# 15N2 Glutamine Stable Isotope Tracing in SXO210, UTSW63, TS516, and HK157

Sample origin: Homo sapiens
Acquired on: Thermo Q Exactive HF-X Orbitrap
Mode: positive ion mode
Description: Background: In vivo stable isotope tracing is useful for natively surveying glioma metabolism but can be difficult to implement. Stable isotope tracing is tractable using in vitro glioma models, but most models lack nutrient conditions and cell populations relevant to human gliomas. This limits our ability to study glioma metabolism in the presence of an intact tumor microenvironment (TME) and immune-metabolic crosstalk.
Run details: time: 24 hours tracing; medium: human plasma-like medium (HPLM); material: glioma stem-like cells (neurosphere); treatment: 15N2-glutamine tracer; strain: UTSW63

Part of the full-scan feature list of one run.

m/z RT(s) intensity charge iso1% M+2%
291.063 489 1.2e5 - - -
162.021 489 1.2e5 - - -
384.002 489 9.8e4 - - -
208.169 489 8.2e4 - - -
573.074 489 8.0e4 - - -
138.029 489 7.3e4 - - -
677.077 489 6.1e4 - - -
77.021 489 5.9e4 - - -
252.047 489 4.7e4 - - -
260.026 491 1.1e5 - - -
72.081 491 6.1e4 - - -
100.021 492 1.2e5 - - -
308.190 492 9.6e4 - - -
659.136 492 8.2e4 - - -
405.983 493 1.6e5 - - -
94.045 493 9.0e4 - - -
543.070 493 8.7e4 - - -
77.579 493 5.1e4 - - -
375.089 494 2.0e5 - - -
397.071 494 2.0e5 - - -
269.017 494 1.9e5 - - -
148.046 494 1.7e5 - - -
391.063 494 9.5e4 - - -
220.066 494 7.0e4 - - -
104.126 494 6.9e4 - - -
114.055 494 6.6e4 - - -
347.042 494 5.7e4 - - -
370.025 494 4.8e4 - - -
226.037 495 2.3e5 - - -
149.057 495 2.0e5 - - -
420.995 495 1.6e5 - - -
370.002 495 1.3e5 - - -
436.969 495 9.4e4 - - -
117.102 495 8.7e4 - - -
188.091 495 7.4e4 - - -
268.131 495 7.0e4 - - -
465.142 495 6.8e4 - - -
77.624 495 6.4e4 - - -
87.055 495 6.3e4 - - -
153.063 495 6.0e4 - - -
158.154 495 5.7e4 - - -
144.982 495 5.4e4 - - -
372.099 495 5.1e4 - - -
84.030 496 2.4e5 - - -
171.076 496 2.0e5 - - -
210.079 496 1.8e5 - - -
414.988 496 1.7e5 - - -
313.142 496 1.6e5 - - -
245.953 496 1.5e5 - - -
405.021 496 1.3e5 - - -
374.094 496 1.3e5 - - -
209.996 496 1.3e5 - - -
339.064 496 1.1e5 - - -
84.040 496 8.5e4 - - -
82.065 496 8.4e4 - - -
300.860 496 8.2e4 - - -
124.039 496 6.3e4 - - -
77.568 496 4.0e4 - - -
358.121 498 1.3e5 - - -
231.062 498 1.3e5 - - -
227.063 498 1.0e5 - - -
504.177 498 9.5e4 - - -
84.046 498 9.2e4 - - -
253.043 498 6.4e4 - - -
84.081 498 5.1e4 - - -
84.030 499 1.2e5 - - -
162.075 499 1.2e5 - - -
74.097 500 9.0e4 - - -
100.112 500 5.2e4 - - -
336.139 500 4.6e4 - - -
118.068 501 3.7e4 - - -
134.117 501 3.3e4 - - -
167.110 501 2.6e4 - - -
112.895 502 7.7e4 - - -
138.066 502 3.0e4 - - -
224.908 502 2.1e4 - - -
511.094 503 2.2e5 1 23 -
199.990 503 1.4e5 - - -
231.937 503 5.1e4 - - -
370.983 503 3.7e4 - - -
90.074 503 3.4e4 - - -
322.076 503 3.1e4 - - -
517.901 503 3.0e4 - - -
275.066 503 2.3e4 - - -
396.914 503 1.9e4 - - -
215.964 504 1.2e5 - - -
533.076 504 8.4e4 - - -
74.023 504 7.6e4 - - -
253.084 504 7.2e4 - - -
209.956 504 6.3e4 - - -
308.063 504 5.8e4 - - -
116.034 504 5.8e4 - - -
527.068 504 5.3e4 - - -
214.983 504 3.5e4 - - -
330.045 506 1.1e5 - - -
508.044 506 7.1e4 - - -
431.071 506 6.5e4 - - -
464.080 506 5.5e4 - - -
352.027 506 4.3e4 - - -
549.050 506 4.1e4 - - -
161.977 506 3.1e4 - - -
373.097 506 3.1e4 - - -
497.017 506 2.8e4 - - -
416.859 506 2.8e4 - - -
512.990 506 2.6e4 - - -
486.063 506 2.5e4 - - -
534.872 506 2.2e4 - - -
134.081 506 2.1e4 - - -
104.102 506 2.0e4 - - -
100.039 507 3.2e4 - - -
310.069 507 2.8e4 - - -
104.113 507 2.4e4 - - -
276.118 508 1.0e5 - - -
293.096 508 9.8e4 - - -
661.079 508 9.4e4 - - -
104.109 508 8.1e4 - - -
322.908 508 7.8e4 - - -
287.053 508 7.3e4 - - -
349.006 508 6.2e4 - - -
349.054 508 5.5e4 - - -
231.097 508 5.0e4 - - -
705.043 508 3.9e4 - - -
442.856 508 3.2e4 - - -
141.065 508 3.1e4 - - -
285.118 508 3.0e4 - - -
468.852 508 2.8e4 - - -
372.070 509 2.1e5 - - -
390.981 509 2.1e5 1 10 9
412.963 509 8.0e4 - - -
396.989 509 6.3e4 - - -
382.875 509 6.0e4 - - -
335.036 509 5.1e4 - - -
82.945 509 4.9e4 - - -
278.902 509 4.8e4 - - -
260.906 509 4.8e4 - - -
305.016 509 4.6e4 - - -
406.954 509 4.4e4 - - -
683.060 509 4.1e4 - - -
294.876 509 3.5e4 - - -
162.899 509 3.3e4 - - -
390.080 509 3.2e4 - - -
178.022 509 3.1e4 - - -
727.025 509 2.7e4 - - -
166.051 509 2.5e4 - - -
428.937 509 2.1e4 - - -
298.942 509 2.0e4 - - -
452.879 509 1.9e4 - - -
315.066 510 1.3e5 1 21 -
304.898 510 9.8e4 - - -
217.081 510 8.2e4 - - -
104.109 510 6.9e4 - - -
346.019 510 6.5e4 - - -
328.080 510 4.6e4 - - -
176.875 510 4.0e4 - - -
98.919 510 3.8e4 - - -
400.886 510 3.3e4 - - -
368.001 510 2.8e4 - - -
370.997 510 2.8e4 - - -
73.076 510 2.5e4 - - -
250.891 510 2.4e4 - - -
261.044 510 2.4e4 - - -
157.108 510 2.0e4 - - -
80.948 511 1.1e5 - - -
338.882 511 8.3e4 - - -
518.899 511 5.1e4 - - -
246.155 511 4.4e4 - - -
262.150 511 3.3e4 - - -
292.969 511 3.2e4 - - -
303.902 511 2.7e4 - - -
195.961 511 2.4e4 - - -
213.123 511 2.3e4 - - -
299.061 511 1.9e4 - - -
337.048 513 4.7e4 - - -
276.995 513 3.8e4 - - -
412.888 513 2.8e4 - - -
114.892 513 2.8e4 - - -
396.841 513 2.6e4 - - -
321.912 513 2.4e4 - - -
336.846 513 2.3e4 - - -
107.966 513 2.3e4 - - -
80.954 513 2.0e4 - - -
104.087 514 3.3e4 - - -
177.951 514 2.6e4 - - -
209.012 514 2.5e4 - - -
104.110 514 2.4e4 - - -
118.110 514 2.0e4 - - -
139.050 515 2.3e4 - - -
234.034 515 2.3e4 - - -
190.070 516 2.0e5 - - -
228.026 516 1.6e5 - - -
74.060 516 7.6e4 - - -
367.940 516 3.7e4 - - -
285.948 516 3.5e4 - - -
361.932 516 3.1e4 - - -
204.097 516 2.3e4 - - -
472.062 517 1.3e5 - - -
364.964 517 9.7e4 - - -
494.044 517 8.1e4 - - -
205.034 517 7.9e4 - - -
468.966 517 7.2e4 - - -
